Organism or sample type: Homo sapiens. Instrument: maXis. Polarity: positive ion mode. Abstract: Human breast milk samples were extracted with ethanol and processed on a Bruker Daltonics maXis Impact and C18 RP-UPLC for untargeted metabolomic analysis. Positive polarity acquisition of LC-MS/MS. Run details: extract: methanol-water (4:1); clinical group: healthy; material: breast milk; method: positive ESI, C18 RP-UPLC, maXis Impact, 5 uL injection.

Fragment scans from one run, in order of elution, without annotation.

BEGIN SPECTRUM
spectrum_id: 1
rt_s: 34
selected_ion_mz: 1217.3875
Peak m/z;rel_int
163.0613;5.0
204.0891;3.5
325.1113;4.4
343.1203;3.3
360.1478;5.3
362.0961;100.0
363.1006;7.9
365.1044;6.8
366.1402;4.4
381.0791;2.5
533.1544;82.4
533.6555;34.1
534.1568;13.1
534.6574;4.7
704.2106;7.3
704.7221;5.4
705.2090;2.3
876.2859;3.9
END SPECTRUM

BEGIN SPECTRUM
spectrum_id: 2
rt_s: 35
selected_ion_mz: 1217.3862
Peak m/z;rel_int
163.0565;3.9
168.0638;2.1
204.0869;2.1
325.1115;3.4
343.1231;3.7
360.1479;2.5
362.0951;100.0
363.0973;9.2
365.1018;12.7
366.1403;7.6
533.1531;91.4
533.6530;29.8
534.1541;13.0
534.6536;5.1
535.1577;2.1
704.2103;9.7
704.7132;5.1
876.2930;5.4
END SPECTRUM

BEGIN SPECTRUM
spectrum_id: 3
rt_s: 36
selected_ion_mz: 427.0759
Peak m/z;rel_int
98.9756;10.9
124.9944;10.4
158.9956;9.1
170.9942;19.7
177.0047;12.2
182.9964;10.7
185.0140;8.7
189.0049;16.4
195.0198;8.1
201.0094;8.7
203.0213;12.6
212.9997;10.7
219.0150;18.7
237.0287;12.6
255.0362;9.8
261.0291;91.1
279.0373;100.0
297.0506;10.5
END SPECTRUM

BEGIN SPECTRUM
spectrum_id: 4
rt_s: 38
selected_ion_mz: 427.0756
Peak m/z;rel_int
116.9863;9.1
142.9991;8.5
158.9970;10.6
170.9956;23.2
179.0206;7.3
185.0081;7.7
189.0063;22.4
195.0185;7.2
201.0057;18.4
204.9835;9.7
213.0083;6.2
219.0169;14.8
237.0275;32.7
261.0286;43.5
262.0319;7.8
279.0389;100.0
280.0438;15.5
281.0346;7.0
END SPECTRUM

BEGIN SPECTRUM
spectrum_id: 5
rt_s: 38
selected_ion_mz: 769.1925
Peak m/z;rel_int
261.0275;24.9
273.0297;8.5
279.0403;41.0
321.0497;41.8
323.0488;7.0
351.0588;7.6
370.0377;6.9
393.0703;13.1
427.0749;58.2
428.0714;7.9
441.0845;6.5
445.0930;6.6
483.1015;100.0
484.1072;23.8
603.1399;26.9
604.1385;13.6
622.0341;23.5
623.0305;11.9
END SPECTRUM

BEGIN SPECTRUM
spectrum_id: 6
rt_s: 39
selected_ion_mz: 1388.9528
Peak m/z;rel_int
145.0489;4.1
163.0594;9.9
325.1144;16.7
343.1243;13.5
344.1295;4.0
360.1478;22.7
362.0983;57.6
363.1003;5.0
365.1026;79.7
366.1095;4.2
533.1537;100.0
533.6581;38.2
534.1522;13.3
685.2348;4.3
702.2544;3.7
704.2199;16.9
704.7086;9.1
707.2188;12.3
END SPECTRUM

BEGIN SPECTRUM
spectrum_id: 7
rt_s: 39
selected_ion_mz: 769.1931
Peak m/z;rel_int
236.0197;6.8
261.0276;12.0
279.0398;45.3
289.0487;6.8
321.0479;58.4
322.0526;16.7
333.0511;8.3
365.1068;14.4
381.0779;7.6
393.0688;17.1
425.0745;7.1
427.0750;94.3
441.0847;7.3
483.1011;100.0
484.1077;25.1
485.1055;15.6
603.1446;56.2
622.0261;32.2
END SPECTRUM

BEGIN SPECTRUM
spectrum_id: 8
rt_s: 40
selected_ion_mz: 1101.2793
Peak m/z;rel_int
343.1174;4.7
362.0875;10.1
365.1007;9.6
417.0504;25.1
435.0572;25.9
436.0615;4.8
483.1036;45.2
484.1001;6.8
533.1641;5.9
543.1202;8.3
544.6582;5.6
603.1437;100.0
604.1480;20.0
663.1685;12.3
723.1887;41.2
759.1614;54.2
760.1628;24.3
761.1724;10.9
END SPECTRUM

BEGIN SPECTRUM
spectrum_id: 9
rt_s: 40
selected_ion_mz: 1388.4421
Peak m/z;rel_int
163.0621;9.8
325.1095;21.9
343.1245;27.9
360.1452;15.4
361.1487;10.6
362.0956;62.2
363.0981;9.3
364.0945;5.8
365.1062;100.0
366.1056;12.8
533.1591;73.1
533.6572;28.1
534.1568;25.3
704.2199;31.9
704.7197;9.6
707.2386;6.6
708.2034;7.1
708.2490;7.1
END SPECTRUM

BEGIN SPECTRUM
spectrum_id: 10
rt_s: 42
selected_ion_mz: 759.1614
Peak m/z;rel_int
261.0266;23.4
279.0359;51.7
321.0513;48.0
322.0521;8.1
327.0164;6.1
354.1049;9.2
365.1020;8.5
393.0779;6.4
399.0888;6.2
417.0451;44.9
419.0488;11.1
435.0596;37.0
437.0573;16.5
452.0632;6.6
483.1042;100.0
484.1060;12.6
603.1462;33.1
604.1567;8.9
END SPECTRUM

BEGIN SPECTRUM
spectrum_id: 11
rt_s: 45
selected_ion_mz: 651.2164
Peak m/z;rel_int
222.0059;6.0
228.0130;5.8
261.0272;10.3
261.9884;6.4
322.0352;6.6
324.0381;5.4
330.0287;9.1
337.1039;100.0
338.1035;18.1
338.1349;6.9
351.0536;5.6
365.1015;8.7
381.0367;5.6
403.0193;6.6
410.0492;6.1
451.0582;6.5
493.8596;6.4
553.4846;5.8
END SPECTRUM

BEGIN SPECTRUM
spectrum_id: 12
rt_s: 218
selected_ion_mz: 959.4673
Peak m/z;rel_int
143.1172;2.3
171.1081;2.8
183.1498;20.4
184.1480;3.9
189.1237;9.6
211.1451;25.2
212.1494;3.4
286.1764;100.0
287.1775;22.3
337.1037;2.5
385.2383;6.6
787.8691;4.5
858.4058;6.4
858.9034;6.8
END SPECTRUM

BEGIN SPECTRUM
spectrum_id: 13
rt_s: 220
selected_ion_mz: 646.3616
Peak m/z;rel_int
115.0857;22.1
129.1019;25.3
136.0770;19.1
169.1333;68.0
171.1485;100.0
197.1307;38.9
198.1261;22.4
199.1069;70.3
199.1424;79.2
211.1415;33.2
226.1186;64.3
226.1541;30.9
227.1029;70.6
248.1627;28.2
261.0894;27.6
340.1867;45.3
374.1845;20.8
409.2793;24.6
END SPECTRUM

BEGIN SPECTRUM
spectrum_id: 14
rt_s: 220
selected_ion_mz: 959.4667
Peak m/z;rel_int
86.0979;11.6
171.0725;7.1
173.0786;6.9
183.1481;21.4
189.1181;7.8
211.1466;13.4
286.1747;100.0
354.0784;6.7
424.4604;6.9
530.9286;8.2
643.2555;7.6
725.7953;10.7
760.3857;7.1
773.8666;7.1
801.6710;7.1
863.3893;7.6
887.9188;8.1
889.0569;6.9
END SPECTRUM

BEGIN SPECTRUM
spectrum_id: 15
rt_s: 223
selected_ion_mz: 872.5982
Peak m/z;rel_int
84.0834;10.7
86.0963;19.3
129.1007;11.8
157.1350;32.0
158.1368;8.4
183.1507;50.4
185.1276;12.3
189.1262;6.9
211.1427;30.8
212.1418;9.3
244.0939;7.7
286.1744;100.0
287.1816;17.6
373.1838;7.5
428.2047;7.9
497.2921;7.6
815.4415;9.9
843.4365;7.4
END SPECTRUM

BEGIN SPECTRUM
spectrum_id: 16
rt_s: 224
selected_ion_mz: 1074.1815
Peak m/z;rel_int
169.1314;3.9
183.1476;18.8
189.1233;7.4
190.1273;4.6
211.1436;12.8
244.0907;5.9
259.1151;3.9
286.1779;100.0
287.1790;17.8
310.2110;3.7
385.2423;6.1
401.2518;5.5
902.0768;4.0
920.8911;3.6
939.7582;6.3
978.7925;4.4
979.1094;4.8
1011.1382;4.3
END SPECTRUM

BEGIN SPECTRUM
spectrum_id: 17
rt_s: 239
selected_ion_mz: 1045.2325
Peak m/z;rel_int
169.1341;30.5
205.1196;29.6
211.1415;29.5
243.1093;100.0
280.1650;36.4
298.1750;33.3
372.1516;75.8
415.2593;29.6
426.2325;31.9
485.2367;65.9
572.3289;34.5
598.3181;35.3
644.8313;36.1
701.3746;29.7
729.4067;30.5
782.9088;36.6
785.4420;55.3
862.4810;53.0
END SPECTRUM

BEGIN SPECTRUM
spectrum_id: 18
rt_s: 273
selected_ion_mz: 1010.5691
Peak m/z;rel_int
169.1331;95.4
183.1495;58.0
197.1275;100.0
205.1175;58.3
280.1637;80.7
282.1826;49.0
298.1763;52.7
325.1865;93.3
396.2232;89.8
426.2334;60.1
448.2328;62.0
509.3086;67.0
572.3292;99.7
572.8311;51.7
622.3936;56.0
729.4091;48.4
784.9468;48.0
862.4821;61.1
END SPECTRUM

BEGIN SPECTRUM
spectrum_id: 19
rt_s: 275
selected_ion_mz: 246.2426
Peak m/z;rel_int
102.0963;6.7
106.0818;5.5
123.9394;6.2
125.0569;7.8
131.0015;8.1
133.0128;5.7
149.9801;5.5
167.0338;6.5
174.9808;6.9
184.2168;5.6
190.9689;6.4
199.0616;11.2
201.8609;7.2
203.1281;8.4
217.0776;7.0
228.2300;7.3
243.0435;7.1
246.2407;100.0
END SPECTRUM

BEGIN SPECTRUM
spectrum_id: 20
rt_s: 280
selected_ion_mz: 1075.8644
Peak m/z;rel_int
136.0760;20.1
183.1467;25.6
187.1051;10.0
198.1253;10.0
215.1396;100.0
216.1380;15.2
226.1178;16.1
261.1183;9.6
310.2089;24.2
325.1808;9.0
378.2042;10.6
379.2011;11.0
410.2389;13.7
461.2336;8.8
485.2302;9.9
663.3876;8.6
691.3417;11.4
740.3656;12.3
END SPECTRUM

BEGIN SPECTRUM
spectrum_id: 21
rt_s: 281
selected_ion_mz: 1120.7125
Peak m/z;rel_int
169.0958;30.2
183.1496;84.1
211.1423;46.2
226.1167;100.0
233.1300;48.7
245.1262;57.7
268.1682;42.4
318.1483;31.5
340.1611;38.5
340.1921;30.2
410.2433;49.5
437.2188;44.6
453.2423;44.9
465.2091;37.1
473.2360;44.0
566.3300;46.4
578.2930;48.1
1037.5457;51.9
END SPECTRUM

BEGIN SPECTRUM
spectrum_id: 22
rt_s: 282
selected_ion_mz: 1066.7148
Peak m/z;rel_int
183.1497;16.8
187.1063;100.0
198.1241;13.8
211.1441;35.7
217.1334;15.2
226.1172;29.5
233.1300;12.1
245.1280;11.7
261.1240;11.9
318.1467;17.1
340.1616;25.1
410.2436;38.4
436.2586;12.0
453.2467;17.1
550.2949;12.5
566.3279;11.1
578.2923;13.4
596.3325;25.7
END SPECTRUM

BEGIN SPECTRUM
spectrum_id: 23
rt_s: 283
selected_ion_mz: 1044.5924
Peak m/z;rel_int
115.0851;18.8
136.0744;39.4
183.1502;24.2
198.1221;26.6
211.1449;39.8
217.1325;23.0
226.1186;100.0
268.1625;20.9
318.1477;22.7
340.1612;28.7
354.1769;21.1
410.2421;37.3
453.2433;20.8
454.2451;17.2
465.2124;19.8
473.2408;17.8
889.5256;18.6
1038.5531;26.6
END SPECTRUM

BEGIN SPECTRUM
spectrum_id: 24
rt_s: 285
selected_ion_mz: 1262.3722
Peak m/z;rel_int
183.1464;65.1
211.1426;55.4
226.1187;100.0
268.1650;58.3
367.2301;62.2
410.2411;93.7
437.2171;47.3
453.2434;49.7
465.2121;56.0
473.2434;56.1
480.3192;45.0
566.3295;44.8
578.2928;51.4
973.4906;46.9
975.5573;40.0
1071.5532;68.9
1072.0660;92.1
1072.5557;59.2
END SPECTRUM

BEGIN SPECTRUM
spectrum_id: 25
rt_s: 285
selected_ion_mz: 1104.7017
Peak m/z;rel_int
183.1474;60.7
211.1440;51.3
217.1297;26.3
226.1183;100.0
245.1307;26.0
268.1654;41.7
318.1483;32.6
340.1589;31.1
344.2033;26.5
367.2339;29.4
410.2399;43.9
437.2133;31.7
453.2455;33.2
465.2082;26.5
473.2404;53.0
1071.5564;60.4
1072.0613;43.5
1072.5604;27.8
END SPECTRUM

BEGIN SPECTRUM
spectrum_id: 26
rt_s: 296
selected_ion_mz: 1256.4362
Peak m/z;rel_int
183.1494;58.3
197.1286;26.6
211.1442;50.1
217.1308;27.8
226.1184;100.0
227.1200;29.5
282.1840;31.4
323.1604;28.1
340.1626;51.0
367.2396;28.2
410.2373;49.5
422.2362;24.1
436.2569;40.9
438.2336;31.2
453.2415;31.2
480.3131;26.9
566.3204;32.4
1060.6333;29.8
END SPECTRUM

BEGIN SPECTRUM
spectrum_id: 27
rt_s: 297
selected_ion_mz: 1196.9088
Peak m/z;rel_int
169.0962;19.5
183.1512;31.9
184.1524;15.4
198.1246;20.0
211.1428;47.9
226.1178;100.0
226.1494;17.1
227.1214;18.2
268.1655;18.7
345.1780;25.8
410.2393;19.9
436.2554;45.7
473.2407;20.8
511.2842;21.6
566.3275;15.9
624.3705;17.0
687.3810;18.3
1143.6405;18.4
END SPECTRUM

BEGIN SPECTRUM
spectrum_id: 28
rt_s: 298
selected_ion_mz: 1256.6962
Peak m/z;rel_int
115.0880;15.1
169.0986;18.1
183.1488;37.0
198.1248;25.9
211.1444;41.2
226.1181;100.0
227.1184;17.8
268.1630;16.1
323.1707;15.8
340.1549;14.3
367.2325;26.4
410.2400;21.4
436.2525;34.3
438.2296;17.7
453.2411;19.1
480.3188;20.4
511.2890;15.7
598.2989;18.0
END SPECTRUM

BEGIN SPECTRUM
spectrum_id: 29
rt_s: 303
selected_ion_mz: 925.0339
Peak m/z;rel_int
115.0870;14.0
169.1311;14.3
183.1491;49.0
198.1226;26.7
211.1432;46.3
217.1343;13.3
226.1186;100.0
226.1536;17.7
227.1208;12.8
268.1644;12.4
323.1701;13.4
339.1996;14.5
354.1758;22.5
436.2564;12.4
453.2426;16.3
507.2239;17.9
624.3723;12.5
697.3723;12.7
END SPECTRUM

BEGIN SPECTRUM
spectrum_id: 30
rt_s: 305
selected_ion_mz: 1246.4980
Peak m/z;rel_int
169.0955;21.1
169.1329;22.5
183.1481;69.7
197.1269;25.5
211.1420;64.1
226.1191;100.0
227.1193;21.4
268.1656;39.2
305.1635;20.6
309.1582;22.2
323.1762;19.6
367.2333;31.1
436.2589;56.0
453.2516;31.2
511.2907;23.4
624.3703;22.2
1143.6564;27.8
1144.6442;19.6
END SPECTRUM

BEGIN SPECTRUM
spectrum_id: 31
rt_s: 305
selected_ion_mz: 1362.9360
Peak m/z;rel_int
183.1482;46.2
211.1440;46.6
226.1182;100.0
268.1637;26.4
282.1806;22.5
309.1575;17.3
323.1733;24.6
354.1784;21.0
367.2310;32.9
410.2370;31.3
436.2548;39.7
453.2446;26.0
480.3176;24.3
566.3289;18.2
624.3718;34.1
784.9451;17.9
862.4763;18.4
1143.6516;18.7
END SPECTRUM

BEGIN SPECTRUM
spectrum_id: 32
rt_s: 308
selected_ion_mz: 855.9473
Peak m/z;rel_int
110.0724;21.0
115.0869;21.5
129.1017;17.2
169.1328;14.1
183.1481;65.6
198.1218;19.7
199.1090;17.3
211.1435;43.5
226.1178;100.0
226.1528;22.1
227.1205;14.9
245.1263;15.8
309.1588;17.4
323.1703;19.0
325.1857;17.8
354.1729;39.3
436.2563;17.3
598.2990;14.0
END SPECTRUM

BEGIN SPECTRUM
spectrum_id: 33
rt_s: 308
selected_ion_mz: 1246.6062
Peak m/z;rel_int
169.1300;19.8
183.1479;52.7
198.1256;19.7
211.1424;75.6
226.1168;100.0
268.1667;41.9
282.1783;19.9
323.1632;18.2
327.1644;27.8
367.2405;19.9
436.2530;30.2
437.2099;19.9
453.2403;22.4
473.2365;33.0
511.2835;28.7
572.3223;24.2
624.3707;30.4
679.4017;19.8
END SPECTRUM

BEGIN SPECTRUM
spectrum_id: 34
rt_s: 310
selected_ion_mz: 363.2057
Peak m/z;rel_int
155.0387;4.3
183.0721;3.9
201.0767;11.8
202.0855;3.2
219.0910;20.1
237.1001;100.0
238.1062;7.7
247.1276;3.7
250.9390;2.9
255.1142;11.8
263.0779;3.0
269.9318;2.9
275.9481;2.9
279.1209;4.7
293.1809;3.0
299.1634;2.9
307.9966;2.9
363.2037;4.8
END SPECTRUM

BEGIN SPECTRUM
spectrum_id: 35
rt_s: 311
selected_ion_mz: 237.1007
Peak m/z;rel_int
117.0735;5.5
131.0037;4.4
135.0032;3.7
165.0010;3.3
165.0249;4.4
183.0661;16.0
190.9632;4.4
199.0659;3.6
201.0774;7.0
219.0888;23.3
237.1006;100.0
END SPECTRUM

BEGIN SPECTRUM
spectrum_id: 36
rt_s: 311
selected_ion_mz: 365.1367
Peak m/z;rel_int
84.9584;9.1
93.0669;8.5
131.0033;7.1
138.9900;5.6
178.0090;5.8
180.9281;8.9
201.0771;25.6
203.0562;6.1
209.9388;8.6
219.0914;29.9
220.9607;12.9
237.1021;100.0
238.1040;5.7
279.1069;7.1
335.0879;6.1
END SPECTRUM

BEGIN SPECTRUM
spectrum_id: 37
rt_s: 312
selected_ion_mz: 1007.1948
Peak m/z;rel_int
110.0716;19.4
169.0947;15.3
183.1486;38.0
184.1539;17.4
198.1230;28.3
211.1432;38.7
226.1183;100.0
226.1554;15.7
227.1219;17.7
233.1276;18.0
245.1291;16.0
309.1560;15.7
323.1656;19.4
354.1754;29.6
367.2356;15.7
436.2568;24.6
453.2461;20.1
507.2208;16.0
END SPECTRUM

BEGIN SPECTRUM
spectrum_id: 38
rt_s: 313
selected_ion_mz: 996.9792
Peak m/z;rel_int
183.1489;74.7
198.1226;25.8
211.1434;51.0
226.1187;100.0
227.1206;21.1
268.1287;30.4
286.1406;21.9
323.1728;48.4
327.1671;17.6
354.1757;23.4
381.2162;17.7
399.2265;21.1
436.2544;24.0
453.2467;31.0
507.2234;22.9
598.3041;20.5
624.3704;35.1
625.3704;17.3
END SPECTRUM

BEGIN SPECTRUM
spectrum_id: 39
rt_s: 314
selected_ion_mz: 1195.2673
Peak m/z;rel_int
183.1480;40.1
198.1221;22.8
211.1437;42.7
226.1188;100.0
226.1527;19.8
268.1293;51.3
286.1402;47.8
309.1548;24.5
323.1713;34.3
354.1745;20.8
371.2278;22.7
381.2122;36.3
399.2244;38.0
436.2545;40.4
470.2421;23.6
507.2221;24.6
511.2867;22.7
624.3735;24.4
END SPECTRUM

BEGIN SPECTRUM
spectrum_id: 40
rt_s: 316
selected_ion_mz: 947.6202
Peak m/z;rel_int
110.0714;19.3
136.0736;22.7
183.1482;68.8
198.1239;30.5
211.1447;62.6
226.1185;100.0
227.1178;14.5
245.1263;20.9
268.1618;16.4
323.1689;18.9
324.2266;17.6
354.1788;17.0
410.2408;20.2
436.2513;25.7
453.2437;17.0
578.2991;15.7
624.3724;16.7
905.4980;13.9
END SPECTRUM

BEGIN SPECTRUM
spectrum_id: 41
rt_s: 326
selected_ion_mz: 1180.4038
Peak m/z;rel_int
183.1467;18.7
207.1180;17.3
211.1449;32.9
226.1190;100.0
261.1226;14.9
323.1672;17.6
341.1916;13.6
410.2371;19.7
436.2613;21.8
437.2614;14.6
453.2411;26.1
474.2396;14.9
511.2838;19.1
533.3020;13.7
677.3888;13.8
911.4974;18.4
1143.6488;14.8
1143.6825;18.1
END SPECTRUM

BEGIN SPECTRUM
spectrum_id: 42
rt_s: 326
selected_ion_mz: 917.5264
Peak m/z;rel_int
110.0697;12.2
129.1009;15.8
183.1498;27.2
197.1285;26.0
211.1450;36.9
212.1480;12.6
226.1173;100.0
233.1253;14.7
323.1690;30.8
327.1674;17.3
354.1765;25.4
372.1532;11.6
436.2625;14.4
507.2233;14.4
584.3378;12.3
666.3611;11.0
697.3686;17.6
770.4647;11.0
END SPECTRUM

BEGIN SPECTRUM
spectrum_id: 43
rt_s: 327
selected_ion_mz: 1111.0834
Peak m/z;rel_int
183.1485;38.0
198.1273;13.9
211.1438;34.1
226.1172;100.0
227.1222;19.0
233.1299;14.3
235.1081;15.6
268.1688;26.1
298.1740;15.6
309.1592;16.7
410.2358;16.4
422.2426;17.6
436.2487;41.7
479.2585;13.8
509.3026;13.7
523.3232;14.3
624.3727;14.9
890.5223;17.9
END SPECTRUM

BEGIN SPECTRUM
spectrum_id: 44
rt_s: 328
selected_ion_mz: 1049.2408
Peak m/z;rel_int
110.0732;15.0
115.0845;29.7
183.1478;19.4
211.1427;34.8
226.1182;100.0
226.1528;25.3
268.1673;14.8
282.1782;18.2
310.2115;15.5
323.1678;20.0
324.1699;17.2
339.2496;14.4
354.1774;26.2
356.1923;15.9
367.2347;16.4
436.2588;25.3
453.2485;17.9
598.2996;17.3
END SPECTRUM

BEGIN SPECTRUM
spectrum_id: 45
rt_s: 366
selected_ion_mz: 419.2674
Peak m/z;rel_int
211.1005;13.1
229.1101;19.5
230.1161;2.2
247.1221;56.6
248.1241;5.0
265.1318;100.0
266.1342;10.1
267.1347;2.6
283.1430;10.1
END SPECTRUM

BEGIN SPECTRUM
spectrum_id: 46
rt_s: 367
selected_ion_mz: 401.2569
Peak m/z;rel_int
211.1000;17.5
212.1062;2.0
229.0740;3.1
229.1111;17.2
247.0841;2.6
247.1214;67.7
248.1278;5.4
249.1536;4.3
250.1589;4.0
265.1320;100.0
266.1359;8.6
267.1403;3.1
283.1415;12.0
END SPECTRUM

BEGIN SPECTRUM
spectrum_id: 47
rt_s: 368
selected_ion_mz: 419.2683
Peak m/z;rel_int
211.0992;10.7
229.1114;16.0
247.1213;56.7
248.1287;4.1
265.1311;100.0
266.1344;10.0
283.1430;13.4
END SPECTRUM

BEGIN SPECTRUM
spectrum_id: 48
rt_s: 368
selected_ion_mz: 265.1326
Peak m/z;rel_int
81.0708;1.5
112.0781;1.5
122.0942;1.9
124.0968;2.3
131.0009;1.5
149.0079;1.4
154.9971;1.7
167.0542;2.2
203.0546;1.5
211.1025;15.4
212.1190;3.2
225.1839;1.7
229.1093;26.5
230.1137;1.7
247.0590;1.5
247.1222;58.2
248.1255;12.0
265.1315;100.0
END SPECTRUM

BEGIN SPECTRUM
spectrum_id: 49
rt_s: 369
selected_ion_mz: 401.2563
Peak m/z;rel_int
120.0889;4.2
133.9658;3.6
164.0289;3.9
195.1202;3.9
204.9969;3.5
211.1038;21.3
229.1135;25.6
230.1117;4.6
233.0694;5.1
247.1223;58.8
248.1209;7.2
249.1575;16.6
265.1335;100.0
270.1402;3.5
283.1411;5.3
284.1469;6.8
309.0335;3.5
309.9528;3.5
END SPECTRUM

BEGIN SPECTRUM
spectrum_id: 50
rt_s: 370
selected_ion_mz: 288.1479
Peak m/z;rel_int
110.9762;4.5
149.0100;5.0
161.0108;4.8
174.0623;4.4
177.9751;4.9
210.9176;4.4
211.1001;23.2
215.0732;5.0
227.0923;5.2
229.1122;17.7
242.2503;6.2
247.1259;39.7
248.1258;5.1
265.1328;100.0
266.1354;12.4
268.1583;5.3
269.1225;9.8
283.1447;13.2
END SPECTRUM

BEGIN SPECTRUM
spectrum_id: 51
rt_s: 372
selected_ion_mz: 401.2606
Peak m/z;rel_int
105.0332;6.1
167.0099;3.7
191.0162;3.7
204.9652;6.4
217.0768;4.2
229.1130;27.6
247.1217;38.8
248.1211;14.4
249.1551;8.1
265.1303;100.0
266.1357;7.2
270.1308;4.8
270.9928;3.8
283.1413;4.9
291.1673;3.7
303.8269;3.9
337.1925;4.0
399.3423;4.5
END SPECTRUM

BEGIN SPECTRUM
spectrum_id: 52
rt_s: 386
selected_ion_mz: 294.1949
Peak m/z;rel_int
81.0091;8.1
99.0266;8.7
109.0992;9.7
112.0291;6.2
131.0017;42.1
149.0098;22.3
167.0222;36.5
177.1238;6.7
183.0643;6.5
223.0481;18.0
228.9029;7.5
239.1309;18.4
257.1426;30.3
257.2050;11.8
258.1494;9.7
273.1288;13.9
275.1537;100.0
276.1544;20.6
END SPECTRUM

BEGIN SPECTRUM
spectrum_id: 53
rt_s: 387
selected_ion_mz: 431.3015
Peak m/z;rel_int
112.0279;20.3
131.0004;20.7
149.0119;42.8
167.0212;59.3
185.0342;7.7
203.1108;44.7
223.0485;100.0
239.1304;24.4
257.1431;29.5
257.2102;12.3
275.1521;86.5
276.1539;8.7
293.1617;35.0
294.1956;35.7
331.1792;55.3
332.1830;12.4
349.1884;87.0
350.1917;10.9
END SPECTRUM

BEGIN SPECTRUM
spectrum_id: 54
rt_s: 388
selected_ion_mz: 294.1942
Peak m/z;rel_int
112.0274;9.1
112.9917;11.8
116.9844;5.6
131.0010;33.9
134.9924;7.4
149.0114;32.9
153.0060;9.2
167.0217;47.6
171.0132;4.6
183.1740;8.0
201.1929;5.3
223.0466;34.6
239.1330;21.5
240.1291;4.6
257.1390;21.2
258.1534;6.3
275.1524;100.0
276.1559;12.8
END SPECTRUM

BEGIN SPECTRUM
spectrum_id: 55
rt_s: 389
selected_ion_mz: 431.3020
Peak m/z;rel_int
112.0281;45.6
131.0009;32.5
149.0126;47.2
167.0219;80.0
183.1766;11.9
203.1113;44.5
223.0481;100.0
239.1305;27.5
257.1394;29.5
275.1534;91.1
276.1557;21.6
293.1616;43.5
294.1937;50.0
294.6981;17.2
331.1778;73.8
332.1807;12.5
349.1906;71.5
350.1952;15.8
END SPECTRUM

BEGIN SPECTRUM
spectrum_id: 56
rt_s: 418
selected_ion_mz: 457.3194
Peak m/z;rel_int
239.1318;13.5
257.1408;21.5
258.1444;3.3
275.1526;100.0
276.1555;13.0
277.1584;2.2
277.1847;5.9
293.1628;43.6
294.1664;3.9
311.1735;6.3
END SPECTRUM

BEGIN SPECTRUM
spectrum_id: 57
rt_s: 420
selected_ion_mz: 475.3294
Peak m/z;rel_int
239.1311;17.2
240.1320;2.2
257.1430;18.4
275.1527;100.0
276.1562;10.7
293.1641;48.8
294.1722;4.2
309.1393;2.5
311.1761;3.7
475.3277;2.0
END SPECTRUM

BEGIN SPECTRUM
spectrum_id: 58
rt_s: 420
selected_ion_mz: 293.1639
Peak m/z;rel_int
109.9688;2.1
239.1324;26.4
257.1411;28.9
258.1429;3.5
271.0970;3.0
275.1521;100.0
276.1577;17.9
277.1567;2.4
293.1636;38.9
END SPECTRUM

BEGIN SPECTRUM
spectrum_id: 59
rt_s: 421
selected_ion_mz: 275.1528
Peak m/z;rel_int
112.9904;1.5
146.9967;4.2
152.1118;1.4
163.0276;2.7
169.0538;1.4
191.0206;1.3
221.0992;1.3
223.1468;1.9
233.0686;1.5
233.1086;2.4
239.1325;17.5
240.1347;2.3
241.1677;1.9
251.1183;1.5
257.1411;23.7
258.1450;8.0
273.1627;1.4
275.1527;100.0
END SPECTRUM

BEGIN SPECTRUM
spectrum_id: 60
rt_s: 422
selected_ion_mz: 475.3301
Peak m/z;rel_int
239.1310;7.6
240.1302;2.1
257.1410;20.4
258.1453;3.1
275.1523;100.0
276.1546;12.0
293.1639;44.3
294.1649;3.1
311.1685;3.8
END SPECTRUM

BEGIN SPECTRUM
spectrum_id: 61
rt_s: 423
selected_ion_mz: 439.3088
Peak m/z;rel_int
81.0735;2.7
103.0732;3.8
133.0196;2.5
140.0676;4.5
157.0241;2.6
187.9692;2.4
239.1337;11.1
240.1300;2.5
257.1420;31.2
258.1435;6.1
275.1528;100.0
276.1557;10.9
277.1473;2.7
293.1628;42.3
294.1700;7.1
298.1677;2.3
311.1720;8.5
315.0301;2.4
END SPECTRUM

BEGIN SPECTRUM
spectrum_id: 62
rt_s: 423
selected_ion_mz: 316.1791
Peak m/z;rel_int
91.0268;4.0
105.0361;13.0
119.0878;5.7
149.0600;30.9
153.0188;5.6
174.9902;3.9
205.0685;5.9
207.0827;4.3
239.1283;19.4
257.1404;21.3
258.1501;4.4
269.0819;4.6
275.1526;100.0
276.1570;15.6
279.1552;3.9
293.1632;52.8
294.1660;8.1
311.1695;7.3
END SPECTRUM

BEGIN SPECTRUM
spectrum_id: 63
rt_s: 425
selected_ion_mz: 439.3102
Peak m/z;rel_int
110.1104;4.3
145.0329;5.4
197.0175;7.4
218.1313;4.5
235.0921;4.2
239.1304;11.0
240.1393;4.1
257.1445;19.3
275.1525;100.0
276.1517;8.0
293.1638;52.4
293.2736;4.8
311.1763;11.9
339.2193;3.9
340.1231;4.1
340.1635;5.2
358.2588;4.4
362.2183;4.2
END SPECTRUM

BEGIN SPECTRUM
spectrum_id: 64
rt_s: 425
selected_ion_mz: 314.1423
Peak m/z;rel_int
105.0332;12.4
110.9551;6.5
138.0505;6.1
148.9590;6.8
149.0606;38.5
187.1087;5.4
211.0822;4.8
215.1910;4.8
239.1319;9.5
257.1403;17.2
258.1501;8.1
271.0938;6.1
272.1062;4.9
275.1523;100.0
291.1227;7.2
293.0753;4.8
293.1618;50.0
295.1662;12.1
END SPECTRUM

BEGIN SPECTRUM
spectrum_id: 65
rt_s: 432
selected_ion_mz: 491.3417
Peak m/z;rel_int
95.1103;2.7
152.9358;2.2
191.0369;4.6
192.9095;2.3
237.1196;2.3
257.9305;2.5
265.1467;24.3
266.1422;3.3
267.1668;2.4
272.9154;2.5
279.0453;3.7
283.1591;52.1
301.1682;100.0
302.1680;16.0
303.1816;2.4
310.3724;2.5
319.1817;2.8
371.2198;2.2
END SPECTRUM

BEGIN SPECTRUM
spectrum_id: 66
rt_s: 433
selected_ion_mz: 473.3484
Peak m/z;rel_int
112.0272;13.0
131.0015;22.2
149.0110;18.7
167.0232;33.0
217.1260;41.6
223.0488;79.3
267.1637;11.6
285.1730;23.1
285.2437;10.8
303.1853;100.0
304.1870;15.2
321.1944;22.1
322.2252;52.9
322.7291;15.7
359.2109;56.9
360.2123;7.4
377.2213;36.4
378.2243;8.2
END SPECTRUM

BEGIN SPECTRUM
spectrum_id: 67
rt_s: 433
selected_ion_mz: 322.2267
Peak m/z;rel_int
98.9753;4.0
100.9926;4.8
109.1015;7.3
112.0285;6.8
112.9902;4.7
131.0007;18.1
149.0122;20.5
167.0231;23.5
168.0296;3.7
185.0293;6.0
223.0496;20.5
267.1644;23.0
268.1638;3.9
285.1757;25.7
285.2442;12.3
286.1814;3.8
303.1834;100.0
304.1902;13.3
END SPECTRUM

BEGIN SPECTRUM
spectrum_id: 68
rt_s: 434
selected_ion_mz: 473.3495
Peak m/z;rel_int
112.0277;19.9
131.0008;24.9
149.0112;21.8
167.0224;39.0
217.1279;66.1
223.0495;89.0
226.1310;17.1
267.1646;22.8
285.1726;39.4
285.2441;19.9
303.1846;100.0
304.1871;18.2
321.1971;12.3
322.2261;59.7
322.7297;26.5
359.2104;92.4
360.2134;13.1
377.2199;65.4
END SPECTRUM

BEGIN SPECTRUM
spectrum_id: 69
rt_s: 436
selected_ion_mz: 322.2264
Peak m/z;rel_int
109.1006;6.1
131.0013;12.4
132.9974;4.8
149.0111;21.6
167.0219;31.4
171.0079;4.7
185.0275;7.2
212.2061;4.6
223.0531;18.8
229.2375;6.2
267.1636;17.8
268.1672;8.9
285.1733;37.6
285.2393;7.9
286.1749;6.9
303.1834;100.0
304.1808;13.2
305.1856;11.1
END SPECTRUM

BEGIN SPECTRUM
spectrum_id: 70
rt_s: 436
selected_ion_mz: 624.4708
Peak m/z;rel_int
217.1286;6.5
223.0487;2.6
303.1848;3.0
322.2266;17.5
322.7287;6.6
323.2304;2.2
325.2354;57.4
326.2374;4.1
331.9533;2.3
359.2129;4.2
393.9720;3.3
415.9700;2.3
455.9868;2.4
475.9968;3.3
477.9883;3.5
540.0079;12.3
558.0181;5.7
622.0287;100.0
END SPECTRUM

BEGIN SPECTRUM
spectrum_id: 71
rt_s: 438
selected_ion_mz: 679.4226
Peak m/z;rel_int
267.1637;12.1
285.1740;17.7
286.1794;5.6
303.1839;100.0
304.1908;11.9
321.1942;26.6
322.2047;5.9
341.2014;19.4
359.2100;57.8
360.2107;6.2
375.2523;24.5
376.2497;7.4
377.1785;8.1
377.2252;19.8
551.3983;7.6
569.4095;24.2
570.4071;8.0
587.4203;10.5
END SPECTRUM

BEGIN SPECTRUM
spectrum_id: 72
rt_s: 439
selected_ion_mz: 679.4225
Peak m/z;rel_int
267.1617;17.2
285.1759;26.5
303.1843;100.0
304.1868;25.1
321.1974;25.8
322.1897;4.6
341.1989;19.6
359.2113;49.0
360.2155;10.5
375.2510;34.0
377.2230;14.5
395.1901;5.3
433.2535;8.1
551.3956;10.2
552.4053;6.2
569.4103;25.5
570.4273;5.5
587.4207;8.4
END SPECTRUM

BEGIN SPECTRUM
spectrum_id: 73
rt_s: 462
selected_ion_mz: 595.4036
Peak m/z;rel_int
301.2051;2.9
317.1788;69.0
318.1836;13.9
319.1871;2.0
335.1893;100.0
336.1928;19.4
337.2086;2.1
353.1982;2.1
END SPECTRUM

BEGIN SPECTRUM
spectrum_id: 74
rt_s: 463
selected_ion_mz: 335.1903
Peak m/z;rel_int
128.9846;9.3
131.0001;13.6
140.9845;20.0
146.9937;11.9
149.0101;12.4
149.0587;10.2
157.0147;19.2
161.0114;10.2
170.9936;11.6
174.9862;15.9
183.0040;9.6
189.0040;20.9
191.0109;9.2
195.0274;9.5
205.0218;10.2
317.1787;80.3
318.1828;10.4
335.1885;100.0
END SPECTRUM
